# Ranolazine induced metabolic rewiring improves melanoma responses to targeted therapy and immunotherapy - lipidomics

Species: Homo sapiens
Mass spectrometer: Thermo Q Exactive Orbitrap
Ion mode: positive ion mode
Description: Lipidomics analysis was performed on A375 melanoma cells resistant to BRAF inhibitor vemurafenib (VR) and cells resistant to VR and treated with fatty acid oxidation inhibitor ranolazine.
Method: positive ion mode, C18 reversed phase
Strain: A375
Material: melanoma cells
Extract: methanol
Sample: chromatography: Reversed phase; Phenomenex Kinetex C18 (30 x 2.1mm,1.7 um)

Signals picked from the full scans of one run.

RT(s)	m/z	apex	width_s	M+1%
4	399.347	1.2e5	12	-
4	420.332	1.1e5	12	-
14	416.733	3.9e5	7	-
14	576.679	3.8e5	7	-
14	518.720	3.1e5	11	-
14	150.014	2.7e5	5	-
14	302.144	2.4e5	26	-
14	166.934	2.2e5	10	-
15	666.754	3.8e5	5	-
15	144.048	3.5e5	8	-
15	552.916	3.4e5	6	-
15	230.938	3.4e5	7	-
15	318.887	3.3e5	7	-
15	516.723	2.5e5	7	-
15	353.266	2.3e5	10	-
16	598.809	3.9e5	5	-
16	366.826	3.9e5	10	-
16	320.800	3.7e5	6	-
16	682.810	3.5e5	6	-
16	516.807	3.5e5	5	-
16	240.860	2.8e5	10	-
18	842.936	3.9e5	5	-
18	204.967	3.7e5	5	-
18	446.833	3.4e5	6	-
18	358.822	3.3e5	11	-
18	296.009	3.2e5	6	-
18	612.901	3.1e5	5	-
18	470.895	2.9e5	5	-
18	380.804	2.8e5	6	-
18	164.935	2.7e5	12	-
19	742.281	3.0e5	5	-
19	410.939	2.5e5	5	-
20	300.863	3.1e5	7	-
20	330.072	2.0e5	10	-
20	158.922	1.9e5	6	-
21	282.204	2.2e5	4	-
22	299.014	3.0e5	11	-
22	431.218	1.9e5	7	-
22	439.114	1.7e5	6	-
22	262.982	1.4e5	19	-
